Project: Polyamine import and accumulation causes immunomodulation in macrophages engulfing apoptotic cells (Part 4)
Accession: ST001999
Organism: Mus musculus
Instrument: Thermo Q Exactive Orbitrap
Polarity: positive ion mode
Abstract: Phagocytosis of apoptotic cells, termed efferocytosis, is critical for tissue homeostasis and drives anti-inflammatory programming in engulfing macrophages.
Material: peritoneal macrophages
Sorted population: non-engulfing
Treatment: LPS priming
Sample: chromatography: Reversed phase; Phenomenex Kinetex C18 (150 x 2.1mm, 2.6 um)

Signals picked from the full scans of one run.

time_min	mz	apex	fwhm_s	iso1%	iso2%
4.00	110.017	3.0e6	4	-	-
4.00	115.017	2.8e6	5	-	-
4.00	135.530	1.6e6	14	-	-
4.01	81.521	2.2e6	6	-	-
4.01	83.061	1.4e8	1	-	-
4.03	83.061	1.5e8	6	4	-
4.03	110.016	2.5e6	7	-	-
4.03	88.510	1.7e6	5	-	-
4.04	98.512	4.3e7	3	-	-
4.05	68.994	1.8e6	2	-	-
4.08	68.994	1.7e6	1	-	-
4.09	115.017	2.9e6	23	-	-
4.10	68.994	1.5e6	2	-	-
4.10	83.061	1.1e8	3	-	-
4.11	169.977	8.6e6	17	-	-
4.11	227.982	4.4e6	12	6	-
4.11	81.521	1.7e6	2	-	-
4.11	137.987	1.5e6	26	-	-
4.13	89.507	1.7e7	2	-	-
4.15	83.061	9.3e7	4	-	-
4.15	199.987	2.4e7	14	-	-
4.15	171.993	8.2e6	17	-	-
4.15	186.956	5.0e6	26	-	-
4.15	279.018	2.2e6	17	-	-
4.15	304.891	2.2e6	18	-	-
4.15	276.896	1.5e6	19	-	-
4.15	81.521	1.5e6	6	-	-
4.15	111.039	4.3e6	17	-	-
4.18	98.512	3.8e7	6	-	-
4.20	98.512	4.4e7	2	-	-
4.21	158.961	1.6e7	32	-	-
4.22	83.061	5.7e7	10	-	-
4.24	98.512	4.7e7	4	-	-
4.25	128.951	2.8e6	36	-	-
4.25	113.964	3.6e7	19	2	-
4.25	89.507	1.3e7	3	-	-
4.27	154.990	8.4e7	9	-	-
4.28	98.512	5.2e7	9	-	-
4.28	77.999	1.5e6	31	-	-
4.29	287.888	2.6e6	32	-	-
4.29	111.969	2.4e6	33	-	-
4.33	113.964	4.0e7	8	-	-
4.33	99.014	3.2e6	45	-	-
4.33	159.969	1.1e7	10	-	-
4.36	97.515	3.3e6	46	-	-
4.40	98.513	4.4e7	1	-	-
4.40	170.985	1.6e6	36	-	-
4.40	83.061	3.2e7	4	-	-
4.41	113.964	3.5e7	4	-	-
4.46	141.958	1.9e7	39	2	-
4.46	159.969	1.3e7	5	-	-
4.46	131.974	1.1e7	35	-	-
4.46	98.512	4.8e7	6	-	-
4.47	83.061	2.2e7	3	-	-
4.48	83.061	2.0e7	1	-	-
4.51	159.969	1.4e7	5	3	1
4.51	89.507	4.5e6	2	-	-
4.53	98.512	3.3e7	1	-	-
4.55	90.526	7.1e6	20	-	-
4.55	89.507	4.0e6	3	-	-
4.59	76.040	5.9e6	35	-	-
4.63	170.096	3.6e6	66	-	-
4.65	90.526	6.9e6	7	-	-
4.71	83.061	1.3e7	2	-	-
4.71	110.020	2.1e7	12	-	-
4.78	83.061	1.4e7	2	-	-
4.78	76.040	5.9e6	2	-	-
4.80	90.526	6.9e6	3	-	-
4.83	76.040	6.1e6	2	-	-
4.85	74.097	5.5e6	2	-	-
4.86	76.040	6.0e6	1	-	-
4.89	83.061	1.6e7	2	-	-
4.89	74.097	6.8e6	3	-	-
4.92	159.969	6.3e6	2	-	-
4.94	83.061	1.5e7	6	-	-
